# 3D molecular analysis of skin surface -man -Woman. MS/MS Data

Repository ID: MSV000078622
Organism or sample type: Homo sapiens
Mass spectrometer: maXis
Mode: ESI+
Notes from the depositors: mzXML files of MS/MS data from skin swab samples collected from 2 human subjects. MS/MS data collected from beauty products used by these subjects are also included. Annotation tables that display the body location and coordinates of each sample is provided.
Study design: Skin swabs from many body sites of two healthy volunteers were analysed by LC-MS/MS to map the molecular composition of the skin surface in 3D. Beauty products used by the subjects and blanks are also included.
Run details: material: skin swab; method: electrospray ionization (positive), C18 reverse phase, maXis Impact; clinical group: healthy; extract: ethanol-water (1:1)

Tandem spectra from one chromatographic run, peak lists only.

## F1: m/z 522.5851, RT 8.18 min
139.1442 77
144.0896 71
175.0378 65
186.9492 91
232.1193 64
282.1288 59
282.3294 64
320.8569 67
325.2607 100
333.1839 76
452.3069 88
453.3191 56
463.7823 67
481.8155 52
498.8758 59
503.3223 50
519.1719 53
519.8434 65

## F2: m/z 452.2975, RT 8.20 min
200.9528 10
290.1509 10
309.1603 13
318.8840 2
340.7275 9
381.3019 24
382.3028 20
404.7042 3
406.3635 13
441.8108 17
449.2884 10
449.8075 13
452.3001 100

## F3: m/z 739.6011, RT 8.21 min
201.1701 6
217.8296 7
221.1232 7
242.9185 8
243.9401 7
246.2990 10
308.1602 7
320.2325 6
364.8896 10
381.2978 100
382.3021 39
382.3820 8
383.3018 7
559.9357 7
575.7910 8
715.4604 9
727.4891 10
737.5680 7

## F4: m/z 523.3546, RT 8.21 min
165.9243 64
190.8991 94
216.9492 80
267.1284 86
286.1440 100
291.1486 64
335.9353 78
356.9116 52
406.3073 84
426.6928 60
482.2076 68
482.3518 66
483.2133 80
488.3459 92
494.2265 58
507.4240 86
521.7452 74
523.3566 54

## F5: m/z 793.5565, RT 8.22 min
152.0104 6
160.1054 8
184.8948 6
283.2630 6
329.2570 6
378.9226 5
387.9058 5
430.5298 5
436.4224 5
437.3584 5
456.6642 5
592.8326 7
657.3427 6
715.0198 6
762.9130 5
791.2863 7
791.7847 6
793.5644 100

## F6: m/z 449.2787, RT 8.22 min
105.9545 31
149.8805 25
233.0874 30
250.8779 34
352.8029 27
353.2853 29
381.2981 100
382.2916 35
382.3136 41
383.3056 43
386.2337 31
403.2806 45
411.2779 20
433.3592 37

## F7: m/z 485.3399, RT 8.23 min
177.2301 22
280.7228 23
285.2428 24
323.2175 26
391.2292 28
392.2771 29
416.2698 23
418.7058 7
422.2770 14
422.9071 4
431.4182 21
443.2765 21
452.7892 27
477.6736 4
485.3440 100

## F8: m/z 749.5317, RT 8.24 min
184.8842 10
252.8842 10
310.2226 7
365.1533 7
377.2321 8
381.3098 7
394.3066 7
407.2521 8
413.1455 7
424.8995 8
482.3272 8
521.0516 8
560.5924 8
629.4621 8
704.4481 7
711.4012 9
719.3759 6
749.5375 100

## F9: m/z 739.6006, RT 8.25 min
88.8727 30
90.9752 25
107.9513 25
128.0805 30
158.8816 32
196.9949 33
225.0003 29
277.2559 28
331.2252 23
381.2952 100
382.2955 47
383.2946 22
398.8807 22
533.7723 26
600.3251 23
691.0835 29
718.5914 26
738.0030 36

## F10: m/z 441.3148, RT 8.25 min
129.0351 36
285.0417 82
329.2395 67
330.2551 73
339.2350 100
373.6532 71
408.2850 71
410.2943 73
420.5005 22

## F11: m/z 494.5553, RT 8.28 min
202.8508 46
226.9446 37
298.3383 36
308.9124 44
310.0223 30
311.9246 23
326.8237 36
345.1732 43
362.9272 39
381.2979 100
382.3047 36
436.8300 43
466.8302 27
472.2385 22
477.4430 29
490.9672 19
492.1675 39
492.3971 32

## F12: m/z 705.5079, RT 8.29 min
158.9729 12
199.1628 14
226.9483 15
291.1899 16
365.1381 17
430.9278 19
437.8832 15
639.9512 15
641.7349 15
656.7538 14
661.7338 12
663.8192 12
670.4612 14
681.4055 17
683.7872 15
701.9243 12
703.4568 17
705.5088 100

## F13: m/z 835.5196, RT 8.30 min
226.9514 100
301.2056 44
311.2853 46
362.9329 80
430.9094 46
508.3985 43
560.8414 62
566.1094 43
566.8815 44
702.7101 56
764.5525 47
766.5516 57
781.8029 44
790.8220 43
804.8486 53
832.4330 54
833.1797 62
833.5595 48

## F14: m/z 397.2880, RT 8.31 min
260.8524 9
272.7899 21
288.9225 13
330.2949 4
354.2068 12
359.2101 15
395.2596 8
395.3031 15
397.2938 100

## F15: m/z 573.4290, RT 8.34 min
165.1310 2
178.9941 12
226.9599 13
313.2728 9
321.9274 13
362.9201 10
365.1275 19
463.0755 21
480.7851 20
539.3552 16
544.2846 24
553.4379 9
571.3500 21
571.4357 11
573.4366 100

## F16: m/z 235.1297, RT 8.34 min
113.0286 28
149.9245 24
233.0690 29
235.1290 100

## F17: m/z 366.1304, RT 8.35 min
158.9593 33
174.1516 76
184.8868 33
190.1771 86
210.9238 78
227.9552 86
255.7885 37
308.1541 51
347.1771 72
361.7494 37
363.2007 100
364.1155 71
364.3016 59

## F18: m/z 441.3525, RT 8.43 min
186.0386 11
192.8652 6
203.1770 7
220.9165 7
226.9597 8
234.1888 8
262.8812 8
279.1444 12
356.2319 10
360.3384 6
385.0417 9
422.8295 10
427.3187 8
435.4916 4
438.2872 11
439.3588 7
441.3533 100

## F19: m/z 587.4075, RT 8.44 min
200.8544 18
226.9567 26
246.0715 15
270.9714 23
314.2208 18
314.8527 24
430.9264 25
466.2198 16
469.1037 20
538.8971 18
538.9387 22
539.0016 58
539.3454 18
553.6996 20
567.6730 27
568.6646 27
573.3350 25
587.4097 100

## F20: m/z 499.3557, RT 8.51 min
107.0804 16
196.8971 15
226.9443 35
226.9780 22
227.1849 3
227.8544 6
272.3234 19
347.1772 10
362.9278 14
363.8802 15
479.9580 14
480.3027 46
484.0027 8
484.4538 13
496.3055 21
496.5760 10
497.5655 7
499.3560 100

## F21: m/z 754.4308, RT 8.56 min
226.9474 26
309.2828 20
327.2299 18
329.2276 18
475.2963 21
585.5800 19
639.4365 18
664.4314 34
686.3384 19
686.4406 100
686.9418 80
687.4411 34
721.4302 22
731.8063 23
735.1591 20
751.5745 18
752.5024 34
754.4227 21

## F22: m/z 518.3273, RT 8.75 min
184.8873 24
277.1724 19
279.1176 33
306.1757 19
330.7320 33
360.1606 21
404.8167 20
419.2352 23
480.4046 22
488.3293 100
488.8414 63
493.2186 26
504.6575 24
507.3304 22
515.3642 25
515.8387 23
516.3704 22
518.3298 92

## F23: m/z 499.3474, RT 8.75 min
158.9629 19
226.9505 26
251.2688 23
252.8741 16
294.9463 28
295.9433 17
302.0591 15
362.9255 43
430.9084 23
466.3172 36
466.8072 18
466.8308 16
496.3164 73
496.7479 17
496.8183 46
497.3164 32
497.8220 20
499.3509 100

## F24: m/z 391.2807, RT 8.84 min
117.0782 5
120.9934 42
149.0235 100
168.0392 35
193.1003 41
242.9283 25
306.8938 27
321.2133 30
348.7547 32
351.1041 32
385.3543 9
389.2321 37

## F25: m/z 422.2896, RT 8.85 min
197.1092 11
216.9263 8
217.9212 5
221.1503 5
226.9478 12
277.1628 14
288.8139 8
294.9311 13
338.0991 7
353.2817 10
354.0603 5
373.6989 10
375.2742 7
420.2510 9
420.3053 10
420.7816 7
422.2911 100

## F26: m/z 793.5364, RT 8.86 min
158.9513 21
226.9569 28
249.1630 18
271.7356 23
362.9087 20
386.9542 19
524.8427 25
587.4663 20
617.0891 20
647.4657 21
657.8742 20
730.5220 24
735.4418 18
790.1958 21
790.4923 24
791.4857 21
791.5416 100
793.5399 98

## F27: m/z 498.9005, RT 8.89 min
218.0799 17
226.9501 100
227.9564 32
252.8744 23
294.9380 22
320.8604 18
362.3211 24
362.9241 19
362.9527 17
364.1988 10
413.7845 14
428.3935 22
448.2101 14
465.3438 25
472.3815 24
496.3006 20
496.5755 20
497.3831 17

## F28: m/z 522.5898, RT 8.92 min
185.8785 11
218.9213 8
226.9627 10
270.3156 17
297.3321 12
298.3412 26
299.3463 8
301.0053 12
324.2239 11
352.9040 8
388.2666 9
388.8512 17
468.8538 11
477.8826 7
488.3293 9
489.3106 9
520.5786 10
522.5939 100

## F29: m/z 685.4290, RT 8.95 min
271.2504 19
278.8822 18
312.2854 19
342.9992 21
387.2442 14
491.4841 17
637.4420 18
648.4325 16
661.7806 16
679.8433 17
681.4634 19
682.4718 17
682.6412 23
682.7214 17
682.8931 19
683.4868 40
683.6183 23
685.4344 100

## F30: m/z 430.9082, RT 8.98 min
158.9618 16
173.1104 12
177.1588 14
226.9497 100
245.0364 18
294.9328 15
294.9690 8
295.0408 6
362.9330 20
365.1388 22
366.3865 7
388.8752 9
402.4702 9
421.3170 23

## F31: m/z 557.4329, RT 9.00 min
227.9597 4
270.9715 4
303.0224 5
312.1538 4
339.1728 4
340.9676 4
352.8885 8
362.9356 4
365.1382 4
486.3046 5
490.9153 5
526.3217 4
536.5074 4
541.4980 4
554.5580 6
555.3727 6
555.7070 5
557.4377 100

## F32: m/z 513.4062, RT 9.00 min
99.1015 5
164.1530 8
184.9005 7
226.9646 13
243.9348 9
291.6933 7
310.9102 8
338.1655 7
370.8002 7
379.9082 9
393.9393 9
442.9088 9
473.6809 6
491.1138 5
497.2329 6
507.7892 8
511.3161 6
513.4088 100

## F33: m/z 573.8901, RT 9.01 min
174.8537 43
205.0456 43
235.1344 77
291.1972 56
331.9756 32
337.1159 36
404.9339 43
456.8565 33
510.8481 40
554.1129 64
562.4225 66
570.3947 51
570.8730 96
570.9166 51
571.0271 41
571.3648 43
571.4114 100
571.9021 80

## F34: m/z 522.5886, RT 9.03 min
77.9938 8
149.8779 9
241.9734 8
270.3155 7
271.3153 9
282.8709 6
288.7966 10
298.3432 17
299.3543 9
354.3220 7
413.2700 8
433.0315 6
473.7704 7
507.4152 7
517.2907 6
520.5688 7
520.6233 10
522.5908 100

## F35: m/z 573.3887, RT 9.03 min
133.9807 52
242.9155 52
247.8478 78
289.1620 82
301.2121 43
336.9322 43
371.1710 64
507.1778 79
528.3860 72
539.8672 54
540.3391 45
554.3642 78
570.8521 81
570.9302 63
571.0349 84
571.3107 60
571.3964 63
571.4344 100

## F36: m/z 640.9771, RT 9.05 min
166.9797 12
255.2317 15
267.7826 11
271.1413 10
281.2461 11
359.2542 9
566.8423 9
596.1898 10
597.4492 11
618.7496 10
625.4813 12
635.7274 12
637.4348 11
638.0781 16
638.5677 20
639.3963 15
639.4642 11
640.9860 100

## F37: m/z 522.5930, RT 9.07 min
137.8278 8
184.8918 8
270.3157 24
271.3156 16
297.2016 5
298.3438 21
320.8710 9
335.2177 9
340.9303 10
388.8551 6
434.4290 7
450.2180 6
474.1177 10
499.2802 10
512.4500 11
519.5073 9
520.5662 13
522.5953 100

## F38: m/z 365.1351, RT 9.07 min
158.9603 12
195.8286 12
226.8728 14
226.9551 16
231.8342 4
253.8755 10
266.8525 12
294.9413 12
295.0883 12
304.0066 12
324.8909 7
363.2384 11
365.1350 100

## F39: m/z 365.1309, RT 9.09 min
82.9843 16
106.0757 11
157.9297 11
158.8967 3
158.9623 9
161.0112 14
175.9345 7
226.9539 8
228.0859 13
272.3301 8
281.9687 10
294.9418 8
347.8304 8
359.0028 8
363.2656 7
365.1341 100

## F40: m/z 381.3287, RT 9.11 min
107.9658 27
126.0948 21
226.9631 25
228.1070 16
243.9399 29
301.8870 21
303.9239 8
335.0215 26
341.1992 35
347.8898 36
359.1839 23
379.3265 23
381.3297 100

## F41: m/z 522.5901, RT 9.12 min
144.9873 8
186.8844 5
226.9634 6
236.1368 5
241.2165 7
252.9638 7
260.9269 5
268.2891 5
270.3090 12
298.3444 6
299.3476 10
320.8705 6
338.0416 8
413.9963 5
478.4499 7
519.4772 5
520.3350 6
522.5961 100

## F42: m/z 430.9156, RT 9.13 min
105.8464 15
158.9596 19
159.9675 19
192.7747 20
223.7842 16
226.7566 12
226.9515 100
293.1129 11
294.9343 35
311.2968 9
319.1558 11
350.1064 16
362.9272 46
362.9892 18
363.9341 9
364.0328 7
428.4482 8
429.3396 19

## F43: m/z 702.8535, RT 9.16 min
226.9540 100
289.0983 19
306.8417 19
309.2626 20
349.7071 19
362.9194 33
430.9138 32
498.8947 19
566.8832 51
567.8925 19
634.8792 25
640.9791 22
658.4971 22
676.0805 25
699.4843 28
699.5806 37
700.4622 30
701.0390 28

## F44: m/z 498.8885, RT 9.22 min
90.9830 28
158.9642 31
159.1053 26
226.9513 95
234.0708 25
234.1835 36
259.1873 25
294.0065 25
294.9378 30
322.7752 27
362.9212 84
430.9158 100
452.2659 23
475.4013 28
495.5664 26
496.8211 27
497.3314 23
497.3877 34

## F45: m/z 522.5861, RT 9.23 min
162.0007 34
184.0927 32
228.9622 41
249.1891 38
270.3138 57
271.3169 35
296.3390 34
298.3472 100
320.8586 37
331.0271 34
381.3072 36
417.1374 40
433.3034 41
477.3976 42
479.4002 35
519.4463 32
520.6764 53
521.0307 45

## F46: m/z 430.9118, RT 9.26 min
151.0526 9
158.9619 11
226.8849 9
226.9149 7
226.9510 100
227.9532 30
228.9583 8
229.2625 9
294.9400 12
362.9302 9
364.9172 10
414.3882 10
415.2273 8
416.2500 10
428.2330 9
428.3832 9
429.3155 8
429.3871 9

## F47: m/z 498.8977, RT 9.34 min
158.9644 9
226.9524 100
227.9545 10
263.1312 11
277.1543 9
285.2815 12
294.9380 13
295.1002 12
296.9357 9
362.9236 20
387.3829 15
424.2040 10
457.3093 9
496.3243 14
496.8309 13
497.2702 16
497.3146 12
497.3750 11

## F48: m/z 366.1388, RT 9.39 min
102.9966 41
114.0995 57
226.9626 100
227.9546 83
228.9519 93
243.0894 55
252.8869 59
275.0624 31
292.8154 48
301.3574 24
310.3236 59
337.7549 83
350.3471 62
361.6542 38
362.3700 36
363.4354 24
364.1985 43

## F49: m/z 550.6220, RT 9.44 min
139.9527 2
158.9613 2
226.9563 3
250.1813 3
271.2725 3
296.2925 4
296.3345 4
298.3451 27
299.3412 3
299.3689 5
300.3497 3
434.8846 3
446.4621 3
548.4128 3
548.5355 2
548.6085 23
548.8339 3
550.6255 100

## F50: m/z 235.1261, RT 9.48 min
190.0558 25
195.1354 22
206.0807 24
209.8724 17
223.1286 19
233.0810 17
235.1298 100

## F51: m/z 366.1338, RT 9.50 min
124.9193 26
128.8742 26
226.9533 23
228.9517 36
243.0954 39
252.8771 24
284.0403 29
319.8836 18
329.1229 7
334.0629 18
349.3416 32
361.4305 20
366.1352 100

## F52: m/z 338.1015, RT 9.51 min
174.0828 75
209.1407 63
223.1995 100
225.1847 33
225.9948 60
246.7866 81
258.8976 62
263.0712 62
268.9598 38
315.7994 65
333.3103 52
336.1396 40

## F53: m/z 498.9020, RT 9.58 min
90.9803 20
158.9599 43
174.0269 14
206.0941 12
226.9494 100
294.9371 21
302.1337 12
320.0531 15
332.3321 19
362.9246 69
363.9283 12
430.8454 15
430.9086 48
431.9119 13
432.9134 12
460.4206 12
486.9594 13
496.8696 15

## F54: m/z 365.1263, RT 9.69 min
81.8890 3
138.8719 7
149.1139 27
158.9627 46
183.0858 9
187.8782 22
226.9525 100
238.1866 17
295.0232 19
342.0814 21
353.8878 25
362.2337 19
362.8855 19
363.2221 16
363.4127 15

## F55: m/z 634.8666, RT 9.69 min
144.1516 25
158.9653 39
226.9220 23
226.9503 100
294.9435 33
355.2633 16
362.9253 62
430.9013 46
498.9053 43
500.9123 17
566.9003 19
604.4127 17
631.4161 29
631.4733 23
632.4295 18
632.7542 18
633.0765 35
634.8681 19

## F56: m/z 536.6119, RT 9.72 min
107.0846 28
158.9645 34
341.2140 16
386.7629 26
401.8560 22
463.4402 20
465.1600 13
467.2099 12
489.4833 13
504.2747 29
504.3328 16
517.4690 14
528.8683 12
532.9039 14
533.4692 24
534.5869 20
534.8630 24
536.6094 100

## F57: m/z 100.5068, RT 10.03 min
90.5070 100
